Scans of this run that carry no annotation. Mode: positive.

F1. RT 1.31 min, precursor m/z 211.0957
197.0602   16 | 183.0936   30 | 182.0893   12 | 181.0860   10 | 168.9784   11 | 168.0689   100 | 166.9545   10 | 156.9700   9 | 116.9261   9 | 102.9717   12

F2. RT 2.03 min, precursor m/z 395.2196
266.1242   100 | 249.0989   36 | 235.1255   15 | 229.1584   19 | 218.1209   17 | 217.1227   50 | 183.1537   17 | 162.0982   15 | 155.0942   63 | 110.0723   57

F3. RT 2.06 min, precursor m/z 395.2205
363.1749   18 | 314.1720   16 | 267.1271   19 | 266.1257   100 | 249.0983   38 | 245.1117   17 | 235.1149   16 | 217.1175   62 | 155.0932   71 | 110.0738   85

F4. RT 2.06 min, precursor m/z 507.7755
491.2336   18 | 474.2039   22 | 473.2260   17 | 363.1775   22 | 345.1626   26 | 314.1702   63 | 266.1209   44 | 235.1155   21 | 217.1177   100 | 110.0716   16

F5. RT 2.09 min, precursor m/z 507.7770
474.2093   20 | 363.1810   23 | 346.1535   26 | 345.1677   21 | 314.1722   55 | 266.1266   34 | 235.1203   14 | 217.1189   100 | 155.0921   17 | 110.0738   24

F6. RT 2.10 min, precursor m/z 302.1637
261.1223   39 | 244.1290   34 | 233.1290   100 | 227.1041   35 | 197.1277   55 | 169.1340   61 | 136.0749   92 | 98.0582   28 | 72.0829   49 | 70.0708   43

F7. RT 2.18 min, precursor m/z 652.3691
339.1944   18 | 322.1732   19 | 321.1970   13 | 315.1703   22 | 314.1729   100 | 276.1756   10 | 244.1307   16 | 217.1177   50 | 211.1429   16 | 208.1071   17

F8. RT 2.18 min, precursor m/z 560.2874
360.1921   23 | 245.1108   100 | 231.0957   31 | 217.1218   41 | 211.1388   17 | 203.1078   26 | 169.0980   62 | 141.1016   24 | 120.0808   26 | 70.0702   15

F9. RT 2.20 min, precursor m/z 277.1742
244.1336   29 | 227.0991   71 | 211.1434   100 | 183.1488   90 | 169.1338   33 | 151.1257   32 | 147.0783   50 | 130.0509   47 | 86.0989   47 | 70.0678   80

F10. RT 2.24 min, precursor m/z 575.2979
429.2199   14 | 428.2154   100 | 331.1643   44 | 323.1752   10 | 245.1304   19 | 229.1542   10 | 226.1234   18 | 217.1324   69 | 198.1177   11 | 120.0822   35

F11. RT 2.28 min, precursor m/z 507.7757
474.2071   59 | 364.1771   24 | 346.1599   24 | 345.1674   26 | 314.1731   87 | 312.1948   26 | 266.1261   53 | 217.1196   100 | 213.1256   49 | 155.0909   34

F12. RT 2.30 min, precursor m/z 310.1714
300.1784   9 | 245.1586   8 | 244.1677   100 | 217.1328   19 | 148.0293   8 | 147.1130   27 | 130.0840   13 | 120.0852   27 | 84.0816   14 | 70.0661   40

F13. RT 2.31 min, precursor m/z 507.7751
474.2132   30 | 346.1522   40 | 345.1651   30 | 328.1800   19 | 314.1697   66 | 266.1263   39 | 237.1152   20 | 217.1170   100 | 191.0862   21 | 70.0663   26

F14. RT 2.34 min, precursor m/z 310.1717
300.1695   25 | 244.1659   100 | 226.1585   25 | 217.1359   45 | 147.1144   43 | 130.0886   32 | 129.1064   15 | 120.0832   37 | 104.0545   21 | 70.0665   38

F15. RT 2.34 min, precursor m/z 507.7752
491.2358   17 | 474.2106   28 | 363.1825   33 | 345.1675   18 | 328.1681   24 | 314.1757   39 | 266.1313   31 | 217.1171   100 | 181.0990   27 | 110.0701   19

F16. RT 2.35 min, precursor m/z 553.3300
440.2501   18 | 325.1894   18 | 245.1157   27 | 244.1314   74 | 230.1169   100 | 229.1552   58 | 212.1072   19 | 211.1446   29 | 197.1300   19 | 183.1506   35

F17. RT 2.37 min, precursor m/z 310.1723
300.1704   15 | 244.1669   100 | 226.1574   12 | 217.1346   44 | 147.1143   32 | 130.0863   16 | 120.0830   35 | 104.0551   20 | 84.0830   10 | 70.0681   35

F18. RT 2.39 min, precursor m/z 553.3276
440.2524   29 | 326.1830   17 | 325.1899   23 | 309.1495   20 | 245.1171   23 | 244.1320   60 | 229.1564   100 | 212.1055   30 | 211.1466   27 | 183.1502   33

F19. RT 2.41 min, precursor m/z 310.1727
300.1705   12 | 244.1686   100 | 226.1591   21 | 217.1358   46 | 147.1132   44 | 130.0886   26 | 120.0832   56 | 104.0546   21 | 84.0815   14 | 70.0679   25

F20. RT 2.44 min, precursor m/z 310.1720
300.1692   29 | 244.1692   100 | 226.1577   34 | 217.1342   38 | 147.1099   44 | 130.0853   13 | 120.0810   45 | 104.0534   18 | 84.0823   17 | 70.0705   27

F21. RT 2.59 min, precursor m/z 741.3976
741.3892   29 | 513.2895   20 | 512.2872   41 | 484.2971   30 | 365.2229   39 | 337.2241   39 | 284.1349   19 | 252.1309   21 | 230.1137   100 | 155.0834   40

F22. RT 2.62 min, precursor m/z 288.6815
251.1512   25 | 223.1581   53 | 190.0374   12 | 178.1391   76 | 138.0687   20 | 116.0731   53 | 111.0763   14 | 110.0738   100 | 93.0494   18 | 86.0956   13

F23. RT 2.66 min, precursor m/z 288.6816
251.1505   20 | 224.1600   9 | 223.1567   49 | 206.1326   10 | 178.1338   49 | 159.0611   11 | 116.0709   14 | 110.0734   100 | 83.0652   12 | 70.0678   11

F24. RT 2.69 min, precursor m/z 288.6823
252.1525   7 | 251.1501   10 | 223.1567   75 | 179.1370   10 | 178.1353   67 | 116.0711   15 | 111.0693   7 | 110.0727   100 | 86.0976   7 | 70.0672   14

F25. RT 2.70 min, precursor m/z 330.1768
298.1557   35 | 271.1587   22 | 270.1601   43 | 245.1335   33 | 217.1351   60 | 169.0962   100 | 152.0893   25 | 141.1026   25 | 118.0878   25 | 70.0674   32

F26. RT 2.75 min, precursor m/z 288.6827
251.1509   23 | 224.1596   17 | 223.1550   63 | 178.1353   64 | 116.0726   13 | 111.0728   7 | 110.0729   100 | 93.0440   7 | 86.0983   10 | 70.0681   9

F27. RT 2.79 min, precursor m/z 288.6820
251.1546   30 | 224.1544   11 | 223.1563   71 | 178.1348   72 | 167.1525   7 | 159.0695   11 | 116.0724   33 | 111.0771   7 | 110.0727   100 | 70.0682   8

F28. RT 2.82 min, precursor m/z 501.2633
337.2267   33 | 261.1261   16 | 245.1304   25 | 233.1277   15 | 231.1187   15 | 230.1139   100 | 217.1338   18 | 213.0898   25 | 183.1508   44 | 155.0803   34

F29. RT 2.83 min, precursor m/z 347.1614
310.1519   92 | 301.1534   52 | 300.1418   42 | 272.1251   39 | 267.1229   36 | 263.1314   33 | 224.0962   25 | 188.0707   33 | 136.0753   100 | 107.0471   33

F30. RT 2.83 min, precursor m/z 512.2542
502.2655   25 | 359.2126   26 | 308.6631   17 | 245.1299   17 | 233.1283   37 | 230.1174   19 | 217.1355   100 | 163.1142   16 | 136.0759   69 | 91.0559   17

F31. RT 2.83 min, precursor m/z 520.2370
476.2295   49 | 475.7259   100 | 463.2154   24 | 422.1945   23 | 394.7007   18 | 394.1947   37 | 393.1886   27 | 392.1867   24 | 391.6845   33 | 381.6780   16

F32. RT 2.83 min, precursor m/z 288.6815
251.1532   19 | 224.1627   10 | 223.1546   31 | 222.1480   7 | 207.1174   7 | 206.1301   14 | 178.1351   29 | 116.0710   16 | 110.0735   100 | 70.0691   7

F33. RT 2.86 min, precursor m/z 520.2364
476.2322   35 | 475.7267   100 | 430.1873   25 | 394.6993   23 | 394.1938   44 | 393.1856   24 | 392.1822   49 | 391.6808   53 | 310.1562   23 | 302.1334   22

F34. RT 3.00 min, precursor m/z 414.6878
358.1393   100 | 326.1108   20 | 319.1018   19 | 305.1154   22 | 293.1599   20 | 264.0970   17 | 190.0770   17 | 147.0459   21 | 136.0785   49 | 86.0976   20

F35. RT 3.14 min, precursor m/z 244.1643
242.1538   41 | 219.9605   21 | 200.0782   20 | 184.0759   46 | 172.0747   58 | 171.0728   17 | 160.0729   26 | 159.0662   100 | 156.0849   19 | 120.0481   19

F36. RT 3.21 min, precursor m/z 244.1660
244.1695   100 | 241.9560   8 | 184.0746   13 | 172.0765   25 | 168.0764   10 | 164.9263   10 | 160.0770   9 | 159.0692   66 | 158.0626   13 | 109.1011   8

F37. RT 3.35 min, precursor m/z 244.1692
244.1696   100 | 186.0878   7 | 185.0838   4 | 184.0723   11 | 172.0743   13 | 160.0696   15 | 159.0693   26 | 146.0684   4 | 145.0507   6 | 131.0653   5

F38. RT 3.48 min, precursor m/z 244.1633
242.2704   10 | 242.1533   26 | 212.1055   11 | 184.0755   27 | 172.0755   44 | 163.0627   14 | 160.0732   14 | 159.0675   100 | 158.0659   13 | 157.0738   10

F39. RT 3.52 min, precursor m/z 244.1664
244.1694   100 | 242.1516   6 | 188.0675   8 | 184.0790   17 | 183.0643   8 | 175.0632   12 | 173.0858   8 | 172.0759   29 | 160.0743   10 | 159.0692   43

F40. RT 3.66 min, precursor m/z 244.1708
244.1694   100 | 242.1565   9 | 186.0904   5 | 185.0850   7 | 184.0753   19 | 173.0797   9 | 172.0769   20 | 160.0737   4 | 159.0679   45 | 158.0624   4

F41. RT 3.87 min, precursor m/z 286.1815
286.1781   84 | 270.1824   25 | 198.0909   35 | 185.0861   28 | 184.0760   47 | 183.0658   29 | 175.0611   30 | 172.0754   31 | 159.0683   100 | 158.0602   29

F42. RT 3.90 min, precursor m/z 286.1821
286.1812   100 | 226.1214   26 | 198.0906   47 | 184.0758   82 | 183.0674   26 | 175.0643   23 | 172.0759   38 | 162.0530   26 | 160.0750   20 | 159.0672   77

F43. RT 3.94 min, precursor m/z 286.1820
286.1797   100 | 270.1848   18 | 198.0938   49 | 197.0796   14 | 184.0756   62 | 175.0641   14 | 174.0544   14 | 172.0777   32 | 162.0587   22 | 159.0670   58

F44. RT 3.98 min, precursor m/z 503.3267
484.1692   7 | 410.7730   6 | 309.8036   10 | 261.1668   19 | 260.1653   81 | 246.1849   9 | 245.1699   9 | 244.1696   100 | 232.9366   9 | 159.0690   7

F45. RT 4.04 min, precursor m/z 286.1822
286.1804   100 | 198.0907   41 | 184.0773   38 | 175.0613   19 | 174.0565   13 | 172.0793   25 | 162.0548   16 | 160.0700   13 | 159.0670   71 | 146.0601   23

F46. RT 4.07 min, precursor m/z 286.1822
286.1810   100 | 198.0922   63 | 188.0723   14 | 186.0882   28 | 185.0832   16 | 184.0757   68 | 175.0638   29 | 172.0766   19 | 162.0542   25 | 159.0695   62

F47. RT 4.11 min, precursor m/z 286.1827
286.1813   100 | 198.0912   53 | 185.0828   11 | 184.0751   53 | 183.0684   13 | 175.0596   18 | 172.0761   24 | 162.0545   20 | 159.0682   43 | 158.0597   17

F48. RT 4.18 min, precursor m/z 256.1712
256.1742   52 | 198.0858   24 | 186.0555   93 | 185.0862   32 | 184.0815   22 | 175.0647   100 | 172.0734   57 | 159.0706   34 | 147.0682   19 | 146.0613   19

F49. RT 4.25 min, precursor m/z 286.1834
286.1814   100 | 199.0989   11 | 198.0915   52 | 185.0822   13 | 184.0768   34 | 183.0692   13 | 172.0760   19 | 162.0559   11 | 159.0686   39 | 158.0600   13

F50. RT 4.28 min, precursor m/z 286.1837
286.1823   100 | 199.0970   14 | 198.0917   72 | 186.0866   15 | 184.0762   47 | 183.0679   20 | 175.0646   14 | 172.0756   22 | 162.0558   16 | 159.0685   68

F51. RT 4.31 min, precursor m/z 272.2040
272.2022   100 | 270.1869   45 | 186.0905   7 | 185.0825   12 | 184.0768   27 | 173.0825   4 | 172.0769   20 | 168.0811   3 | 160.0725   5 | 159.0690   42

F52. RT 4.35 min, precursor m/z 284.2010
284.2018   56 | 199.0971   18 | 198.0924   100 | 188.0690   17 | 184.0766   78 | 183.0687   28 | 175.0652   20 | 172.0758   57 | 159.0685   83 | 158.0613   18

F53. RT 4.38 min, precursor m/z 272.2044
272.2030   100 | 270.1871   41 | 186.0910   6 | 185.0834   13 | 184.0772   28 | 173.0812   5 | 172.0765   23 | 168.0821   3 | 160.0733   5 | 159.0698   40

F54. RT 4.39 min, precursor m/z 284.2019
284.1999   52 | 198.0937   100 | 186.0664   25 | 185.0822   25 | 184.0764   71 | 175.0631   25 | 172.0777   45 | 162.0556   26 | 159.0694   69 | 158.0598   29

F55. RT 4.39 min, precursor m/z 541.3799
273.2042   9 | 272.2002   85 | 271.1902   22 | 270.1858   100

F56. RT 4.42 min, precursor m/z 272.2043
272.2023   100 | 270.1870   43 | 198.0927   3 | 186.0904   4 | 185.0827   11 | 184.0772   22 | 173.0813   5 | 172.0773   18 | 160.0735   4 | 159.0694   41

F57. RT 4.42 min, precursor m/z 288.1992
288.1971   100 | 286.1813   32 | 198.0920   21 | 186.0896   13 | 184.0753   15 | 175.0638   7 | 172.0764   14 | 162.0564   18 | 159.0684   49 | 158.0596   8

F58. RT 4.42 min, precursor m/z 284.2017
199.0965   20 | 198.0913   100 | 186.0582   17 | 185.0822   19 | 184.0762   91 | 183.0683   28 | 175.0621   20 | 172.0768   29 | 159.0686   58 | 158.0607   29

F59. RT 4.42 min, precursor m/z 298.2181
298.2183   100 | 296.2066   23 | 240.1517   9 | 210.0907   8 | 200.0638   7 | 184.0773   17 | 173.0860   10 | 172.0759   57 | 160.0716   10 | 159.0700   40

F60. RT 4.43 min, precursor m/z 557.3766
289.1977   9 | 288.1954   63 | 287.1802   18 | 286.1802   84 | 284.2066   5 | 273.2057   8 | 272.2005   77 | 271.1901   13 | 270.1877   100

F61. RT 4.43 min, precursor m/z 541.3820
273.2060   9 | 272.2033   71 | 271.1894   16 | 270.1853   100

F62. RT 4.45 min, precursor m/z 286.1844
286.1817   100 | 198.0925   56 | 185.0832   14 | 184.0767   56 | 183.0688   16 | 175.0632   12 | 172.0765   23 | 162.0551   18 | 159.0684   70 | 158.0609   12

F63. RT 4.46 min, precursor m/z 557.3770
289.2007   5 | 288.1951   40 | 287.1840   23 | 286.1797   100 | 273.2058   6 | 272.2028   85 | 271.1904   17 | 270.1862   88

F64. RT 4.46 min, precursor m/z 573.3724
289.1989   5 | 288.1947   37 | 287.1863   21 | 286.1805   100

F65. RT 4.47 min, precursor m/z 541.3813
286.1801   12 | 273.2055   14 | 272.2021   93 | 271.1909   18 | 270.1852   100 | 185.0779   6

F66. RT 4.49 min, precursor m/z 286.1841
286.1817   70 | 198.0916   44 | 186.0877   28 | 184.0762   35 | 183.0683   12 | 175.0628   29 | 172.0760   41 | 162.0555   25 | 159.0681   100 | 158.0598   14

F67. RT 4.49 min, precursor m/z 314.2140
224.1139   15 | 216.1061   16 | 198.0897   18 | 185.0857   16 | 184.0756   32 | 183.0702   17 | 175.0641   43 | 172.0753   36 | 159.0684   100 | 158.0605   17

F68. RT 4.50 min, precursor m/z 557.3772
288.1985   56 | 287.1836   8 | 286.1784   51 | 284.1992   15 | 273.2051   15 | 272.2016   97 | 271.1912   14 | 270.1883   100 | 198.0814   5 | 185.0833   6

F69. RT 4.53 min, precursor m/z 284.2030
284.2026   100 | 212.1039   12 | 198.0931   42 | 186.0786   21 | 185.0877   12 | 184.0750   28 | 175.0623   30 | 172.0755   25 | 160.0717   15 | 159.0697   90

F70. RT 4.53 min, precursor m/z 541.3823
273.2059   10 | 272.2021   83 | 271.1900   17 | 270.1866   100

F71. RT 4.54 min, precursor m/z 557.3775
289.2028   12 | 288.1970   60 | 286.1885   9 | 285.2023   7 | 284.2011   24 | 273.2024   20 | 272.2007   83 | 271.1908   22 | 270.1849   100 | 159.0733   5

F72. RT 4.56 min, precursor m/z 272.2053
272.2035   100 | 270.1872   41 | 186.0897   5 | 185.0835   13 | 184.0767   27 | 173.0816   5 | 172.0773   21 | 168.0814   3 | 160.0726   6 | 159.0697   51

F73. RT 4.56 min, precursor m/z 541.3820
273.2063   11 | 272.2015   100 | 271.1900   10 | 270.1866   61

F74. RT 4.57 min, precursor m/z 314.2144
210.0899   28 | 199.0972   26 | 188.0683   24 | 185.0814   26 | 184.0753   74 | 175.0645   55 | 172.0768   86 | 160.0716   31 | 159.0699   100 | 158.0626   20

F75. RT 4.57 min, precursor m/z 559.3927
289.2025   13 | 288.1961   85 | 274.2007   5 | 273.2058   14 | 272.2017   100 | 271.1872   8 | 270.1866   43

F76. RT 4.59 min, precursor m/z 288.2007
288.1978   100 | 270.1854   4 | 186.0914   17 | 175.0625   7 | 173.0817   3 | 172.0764   15 | 162.0559   17 | 160.0710   5 | 159.0694   64 | 158.0596   5

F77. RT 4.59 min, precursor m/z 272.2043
272.2023   100 | 270.1861   26 | 186.0900   3 | 185.0824   8 | 184.0769   17 | 175.0649   5 | 173.0817   3 | 172.0763   13 | 160.0721   5 | 159.0688   35

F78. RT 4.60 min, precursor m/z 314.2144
314.2128   100 | 296.2005   10 | 200.1035   10 | 185.0803   10 | 184.0770   25 | 175.0602   18 | 172.0754   43 | 160.0739   11 | 159.0687   49 | 158.0594   14

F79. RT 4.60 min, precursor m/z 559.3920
299.2257   10 | 298.2177   36 | 289.1932   10 | 288.1971   100 | 286.1853   7 | 273.2036   12 | 272.2021   70 | 271.1875   10 | 270.1864   56 | 215.0622   4

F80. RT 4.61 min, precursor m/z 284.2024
284.2023   98 | 198.0883   17 | 186.0609   32 | 185.0825   17 | 184.0759   47 | 175.0625   52 | 172.0785   20 | 162.0551   36 | 159.0669   100 | 146.0584   17

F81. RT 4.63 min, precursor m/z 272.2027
272.2001   100 | 270.1860   42 | 186.0868   6 | 185.0815   14 | 184.0750   27 | 175.0625   17 | 172.0758   24 | 168.0812   4 | 160.0693   7 | 159.0690   45

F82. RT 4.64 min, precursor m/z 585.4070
387.9607   7 | 320.1424   6 | 314.2087   19 | 299.2200   9 | 298.2148   100 | 296.2027   14 | 289.2001   9 | 288.1969   27 | 286.1802   8 | 270.1853   16

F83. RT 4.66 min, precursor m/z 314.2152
314.2122   100 | 296.2020   13 | 216.1003   13 | 184.0770   22 | 175.0620   18 | 172.0760   44 | 162.0559   16 | 160.0738   15 | 159.0680   66 | 158.0610   15

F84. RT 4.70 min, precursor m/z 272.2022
272.2004   100 | 270.1863   33 | 188.0690   5 | 186.0809   6 | 185.0829   12 | 184.0769   20 | 175.0630   20 | 172.0751   17 | 160.0747   4 | 159.0695   23

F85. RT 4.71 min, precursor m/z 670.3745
561.2984   40 | 537.2372   64 | 527.3075   45 | 503.2347   58 | 382.2494   30 | 381.2654   82 | 330.1313   39 | 315.1066   100 | 211.1345   42 | 153.1296   54

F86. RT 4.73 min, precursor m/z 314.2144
314.2122   100 | 198.0922   14 | 185.0825   27 | 184.0768   84 | 175.0636   19 | 172.0769   47 | 162.0565   17 | 160.0726   17 | 159.0676   70 | 158.0642   17

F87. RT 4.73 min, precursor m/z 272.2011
272.1989   100 | 270.1860   38 | 186.0806   11 | 185.0863   17 | 184.0769   29 | 176.0692   10 | 175.0627   21 | 172.0765   24 | 159.0691   49 | 147.0673   9

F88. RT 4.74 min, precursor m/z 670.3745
537.2173   27 | 527.3157   53 | 503.2451   23 | 391.1819   31 | 381.2631   100 | 357.1853   22 | 315.1035   73 | 203.0199   24 | 85.0305   35 | 71.0513   23

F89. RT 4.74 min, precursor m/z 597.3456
561.2733   8 | 331.1473   10 | 314.2125   25 | 312.1986   23 | 299.2244   36 | 298.2177   100 | 296.2043   15 | 286.1829   8 | 171.0645   9 | 159.0693   9

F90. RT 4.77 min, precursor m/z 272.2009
272.2009   100 | 270.1858   38 | 186.0622   7 | 185.0848   16 | 184.0765   27 | 175.0632   21 | 172.0768   26 | 159.0686   47 | 158.0562   5 | 147.0673   5

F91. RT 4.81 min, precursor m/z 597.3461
410.1665   12 | 317.1280   11 | 314.2123   100 | 299.2273   26 | 298.2148   27 | 286.1870   11 | 284.2028   11 | 200.9987   11 | 172.0746   14 | 146.0197   11

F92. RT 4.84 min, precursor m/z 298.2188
298.2184   100 | 296.2031   41 | 211.1021   7 | 210.0930   24 | 185.0845   13 | 184.0767   25 | 173.0842   12 | 172.0774   48 | 160.0745   7 | 159.0689   47

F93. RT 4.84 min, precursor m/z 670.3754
537.2167   28 | 519.2147   24 | 503.2431   63 | 381.2584   100 | 333.1140   22 | 315.1050   73 | 306.1350   24 | 245.0265   35 | 153.1287   23 | 85.0279   34

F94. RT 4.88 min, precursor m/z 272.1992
272.2002   100 | 270.1858   55 | 188.0715   12 | 186.0612   13 | 184.0769   28 | 175.0645   37 | 173.0799   9 | 172.0772   20 | 168.0810   10 | 159.0688   17

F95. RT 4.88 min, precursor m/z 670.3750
537.2252   24 | 527.3204   32 | 503.2483   43 | 381.2616   100 | 357.1845   27 | 317.1268   31 | 315.1085   64 | 263.0404   34 | 171.1433   25 | 129.0575   24

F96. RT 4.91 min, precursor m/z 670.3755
537.2207   23 | 527.3178   43 | 503.2503   35 | 381.2625   100 | 331.1440   22 | 317.1271   22 | 315.1053   78 | 263.0535   22 | 211.1283   38 | 85.0298   23

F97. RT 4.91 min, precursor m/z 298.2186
298.2173   100 | 296.1940   9 | 211.0991   4 | 198.0903   9 | 185.0827   11 | 184.0747   34 | 175.0614   5 | 172.0754   35 | 160.0789   5 | 159.0688   45

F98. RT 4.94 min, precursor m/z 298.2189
298.2187   100 | 296.2068   8 | 210.0898   8 | 186.0914   10 | 185.0826   24 | 184.0756   27 | 173.0797   8 | 172.0770   23 | 168.0782   6 | 159.0683   56

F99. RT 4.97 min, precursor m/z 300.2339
300.2328   100 | 298.2187   63 | 198.0917   4 | 186.0902   6 | 185.0830   13 | 184.0763   28 | 173.0826   4 | 172.0769   19 | 160.0725   4 | 159.0695   36

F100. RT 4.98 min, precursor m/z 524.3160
389.2813   22 | 381.2632   100 | 357.1851   67 | 331.1485   28 | 269.0976   28 | 221.0326   35 | 211.1329   81 | 203.0268   32 | 171.1367   33 | 81.0733   23

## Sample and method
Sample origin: Pseudomonas aeruginosa
MS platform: microTOF LC
Strain: PA14
Genotype: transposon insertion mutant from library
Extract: ethyl acetate/methanol
Project: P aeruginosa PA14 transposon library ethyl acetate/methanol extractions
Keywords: proteomics
